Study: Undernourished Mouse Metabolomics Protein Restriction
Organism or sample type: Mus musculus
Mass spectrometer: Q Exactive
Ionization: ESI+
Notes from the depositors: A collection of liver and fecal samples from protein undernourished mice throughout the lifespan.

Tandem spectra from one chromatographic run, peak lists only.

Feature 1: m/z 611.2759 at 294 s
mass/charge|abundance
55.055|85
93.071|76
95.087|69
98.062|77
107.087|70
108.013|83
119.088|96
126.024|904
145.103|96
157.104|98
159.119|85
166.088|90
169.104|130
180.105|102
183.119|166
185.135|136
197.135|78
199.151|152
208.066|206
209.135|152
223.151|87
225.168|105
235.151|198
237.003|68
253.162|87
317.231|176
335.242|529
345.185|289
353.250|77
460.256|338
478.269|1000
486.265|92
496.281|327
514.290|757
531.316|150
593.337|68

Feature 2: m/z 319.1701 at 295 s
mass/charge|abundance
51.919|30
53.932|27
93.071|53
95.087|37
97.066|30
99.045|87
106.066|161
124.077|73
132.083|63
134.062|99
135.070|44
148.078|1000
149.086|48
157.088|38
166.089|939
176.073|76
194.084|388
255.035|31
273.163|216
291.175|47
301.159|217
319.169|63

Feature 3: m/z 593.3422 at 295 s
mass/charge|abundance
55.055|45
83.087|48
120.082|32
121.091|37
126.093|25
136.078|136
164.073|131
166.088|29
180.104|53
211.126|156
212.134|118
225.142|132
226.149|21
269.132|46
270.140|83
271.147|95
283.148|56
285.164|377
299.179|20
343.170|468
344.177|1000
345.181|36
468.254|118
469.263|76
593.341|710

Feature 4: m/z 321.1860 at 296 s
mass/charge|abundance
55.055|275
55.963|25
81.071|40
83.087|407
108.082|1000
122.099|30
126.093|379
136.078|431
150.093|754
168.104|870
178.089|529
196.099|285
233.167|65
258.117|75
261.162|36
275.179|369
285.127|78
285.160|35
293.189|104
303.175|442
304.122|79
321.186|177

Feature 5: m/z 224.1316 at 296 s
mass/charge|abundance
53.040|30
58.066|156
60.082|88
72.082|73
77.040|39
79.055|261
91.056|169
93.071|711
95.050|74
97.970|24
103.056|32
113.965|44
114.949|22
119.051|95
121.067|248
131.976|22
141.960|44
155.976|39
159.971|31
165.057|407
200.976|43
224.131|1000

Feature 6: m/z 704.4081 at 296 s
mass/charge|abundance
56.051|54
58.066|53
74.061|146
84.046|59
84.082|36
86.098|878
101.072|153
113.109|27
130.067|209
132.083|202
141.104|107
142.067|31
144.083|47
145.099|257
157.136|29
158.086|29
159.094|1000
170.063|83
170.098|29
173.095|202
185.095|36
187.089|42
233.153|30
271.110|33
272.181|46
286.181|126
288.138|68
300.174|65
402.206|41
419.233|122
444.265|65
469.193|25
472.260|138
573.312|33
686.394|29
704.403|91

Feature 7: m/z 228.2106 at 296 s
mass/charge|abundance
55.935|208
57.071|222
72.082|1000
83.950|149
100.888|137
103.985|135
116.953|213
118.969|299
119.977|311
128.953|221
136.082|156
156.141|444
163.943|195
163.967|213
181.952|164
183.152|418
186.959|207

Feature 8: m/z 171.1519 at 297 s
mass/charge|abundance
55.055|241
72.045|1000
83.087|345
89.072|856
93.072|38
100.114|80
125.098|45
148.979|50
171.152|892

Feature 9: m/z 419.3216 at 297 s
mass/charge|abundance
57.071|573
71.087|910
85.102|593
121.030|55
127.150|67
131.164|33
149.025|1000
167.036|55
257.300|32

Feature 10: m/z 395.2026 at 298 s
mass/charge|abundance
59.086|30
60.908|30
69.034|31
74.090|28
79.055|40
81.071|55
96.082|61
107.051|87
108.083|36
120.083|187
121.090|36
124.077|208
178.818|31
195.105|35
197.085|35
198.095|223
212.111|312
226.126|395
236.111|40
254.121|125
270.116|49
271.124|1000
271.154|52
272.132|611
289.159|36
395.202|923

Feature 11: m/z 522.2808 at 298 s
mass/charge|abundance
50.988|36
57.987|36
67.055|50
71.051|47
79.055|90
81.071|79
91.055|71
93.071|126
95.051|51
95.087|94
97.066|54
102.014|43
105.071|136
107.087|91
109.103|61
111.977|54
119.087|143
121.103|73
129.072|43
131.089|53
133.103|108
145.103|142
155.073|68
157.103|56
159.119|119
161.135|62
171.119|85
173.135|57
187.150|60
199.152|80
213.167|77
353.252|103
371.263|1000
389.274|558

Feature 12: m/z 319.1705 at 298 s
mass/charge|abundance
51.987|30
57.034|34
97.066|49
99.045|80
101.061|46
106.067|109
115.077|39
124.077|85
130.852|34
132.083|68
134.062|71
148.078|1000
149.086|38
150.094|44
166.089|722
176.073|50
179.791|34
194.084|299
273.163|207
301.159|176

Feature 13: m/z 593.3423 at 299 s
mass/charge|abundance
55.055|45
83.087|55
108.082|24
120.082|29
121.090|27
126.093|20
136.078|148
164.073|144
166.089|21
180.105|59
211.126|161
212.134|124
225.142|124
226.150|23
239.159|20
269.132|46
270.140|76
271.148|104
283.148|72
285.164|400
343.170|543
344.177|1000
345.178|40
468.255|139
469.263|78
593.341|787

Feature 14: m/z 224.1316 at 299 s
mass/charge|abundance
53.040|17
58.066|156
60.082|87
73.066|16
77.040|30
79.055|225
91.056|174
93.071|654
95.050|52
103.056|23
104.928|16
105.046|32
106.021|15
113.965|60
119.051|73
121.067|208
141.960|26
155.977|28
156.984|16
159.972|23
165.057|362
177.959|20
183.065|15
200.975|46
224.131|1000

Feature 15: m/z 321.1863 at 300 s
mass/charge|abundance
55.055|328
83.087|414
91.058|41
99.082|48
108.082|1000
111.128|41
122.099|48
126.093|274
134.098|55
136.078|435
150.094|629
168.104|645
178.089|333
179.211|38
196.099|211
233.167|59
275.179|308
293.190|97
303.174|340
304.120|53
321.184|177

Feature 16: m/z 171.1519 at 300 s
mass/charge|abundance
55.055|223
69.071|37
72.045|1000
83.087|284
89.072|871
89.941|64
93.071|32
100.114|40
107.087|52
111.082|83
135.082|35
148.979|83
171.152|889

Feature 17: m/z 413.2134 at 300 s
mass/charge|abundance
55.055|78
66.905|28
69.071|40
79.055|76
81.058|32
81.071|61
83.087|35
84.986|31
87.001|31
90.096|31
96.082|72
107.051|238
120.083|129
123.047|39
123.069|40
124.078|396
125.098|40
126.093|118
134.099|33
136.078|194
138.093|131
164.073|400
166.089|114
179.097|46
182.084|281
189.114|53
212.109|58
272.132|1000
272.161|67
277.221|44
288.127|541
290.142|92
395.201|74
413.214|61

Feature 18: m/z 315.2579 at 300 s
mass/charge|abundance
55.055|134
57.071|100
67.055|132
69.071|370
75.109|46
79.055|168
81.071|303
83.050|112
93.071|194
95.087|127
97.066|203
97.103|122
107.013|56
107.087|87
111.119|137
121.103|598
131.087|70
137.959|64
139.114|589
149.099|129
185.120|114
197.995|58
203.131|1000
259.194|409
269.105|72

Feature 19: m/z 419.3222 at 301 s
mass/charge|abundance
55.904|33
57.071|512
63.892|29
67.055|41
71.087|1000
76.926|31
82.893|32
85.102|560
107.051|33
121.030|85
127.150|103
149.026|920
383.218|48

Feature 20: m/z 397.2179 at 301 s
mass/charge|abundance
55.055|123
81.071|21
83.087|143
107.051|27
126.093|74
166.089|23
196.116|48
198.094|45
212.110|84
254.121|27
272.132|1000
277.037|36
397.216|128

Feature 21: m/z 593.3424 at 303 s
mass/charge|abundance
55.055|48
83.087|53
108.082|25
120.082|35
121.090|43
126.093|30
134.098|22
136.078|126
164.073|101
180.105|68
211.126|147
212.134|105
224.134|23
225.142|138
226.148|35
269.132|40
270.140|67
271.147|115
283.147|60
285.164|408
343.127|24
343.170|468
344.178|1000
345.181|30
468.256|103
469.264|100
593.341|727

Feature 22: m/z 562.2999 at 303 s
mass/charge|abundance
55.055|275
58.916|55
83.087|247
107.051|91
109.067|65
112.026|64
126.093|126
198.119|89
214.163|72
258.116|99
271.148|146
330.162|174
331.170|193
408.318|71
437.212|378
442.113|78
562.298|1000

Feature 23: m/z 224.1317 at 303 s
mass/charge|abundance
58.066|171
60.082|70
73.066|24
77.039|19
79.055|241
91.055|158
93.071|729
95.050|69
96.939|19
97.970|21
103.055|27
105.046|29
113.965|65
114.949|16
119.051|86
121.067|240
141.961|27
155.977|39
159.971|42
165.057|365
176.207|18
200.975|35
218.981|16
224.131|1000

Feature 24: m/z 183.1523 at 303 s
mass/charge|abundance
55.055|21
56.943|39
57.071|148
72.082|1000
72.938|31
85.066|24
97.970|26
100.077|37
113.965|158
131.976|25
156.141|80
159.972|28

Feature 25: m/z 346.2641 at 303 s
mass/charge|abundance
58.915|29
60.045|1000
79.056|38
81.071|47
86.059|36
95.087|45
99.082|41
109.102|29
118.976|32
123.082|35
133.066|33
133.103|30
155.108|36
160.135|102
173.120|112
196.136|38
231.287|40
232.158|55
293.215|40
346.264|250

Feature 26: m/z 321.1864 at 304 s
mass/charge|abundance
55.055|329
83.087|416
96.082|58
99.081|75
108.082|1000
126.093|392
134.098|75
136.078|346
138.093|60
150.093|860
167.092|61
168.104|583
178.089|408
179.170|80
194.085|64
196.100|215
275.179|279
293.190|106
303.144|60
303.175|431
321.184|153

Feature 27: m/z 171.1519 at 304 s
mass/charge|abundance
55.055|252
72.045|1000
72.082|39
83.087|278
89.072|929
89.942|30
93.071|35
100.113|90
107.087|32
107.952|37
127.967|34
130.968|46
148.979|50
171.152|936

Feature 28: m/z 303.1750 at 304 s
mass/charge|abundance
79.055|29
81.071|32
96.082|46
120.083|82
121.090|78
124.077|296
137.062|46
138.093|108
162.093|35
180.105|1000
229.136|27
257.132|37
285.125|44
303.174|98

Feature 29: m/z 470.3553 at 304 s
mass/charge|abundance
51.070|27
55.055|55
83.087|37
138.057|50
166.053|50
180.105|114
317.155|54
345.149|1000
345.185|82
346.154|62
354.316|35

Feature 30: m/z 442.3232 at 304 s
mass/charge|abundance
55.055|53
67.055|52
79.055|44
81.071|118
93.071|115
95.087|158
105.071|93
107.087|79
109.103|46
119.087|86
121.103|60
131.088|63
133.103|54
143.088|59
145.103|111
147.119|65
155.088|39
157.104|143
159.119|121
169.104|63
171.119|52
183.120|67
185.135|62
197.135|86
199.151|52
211.151|97
223.151|40
225.167|60
237.167|49
245.156|56
317.231|61
335.241|128
343.267|50
353.252|696
371.263|1000
389.273|273
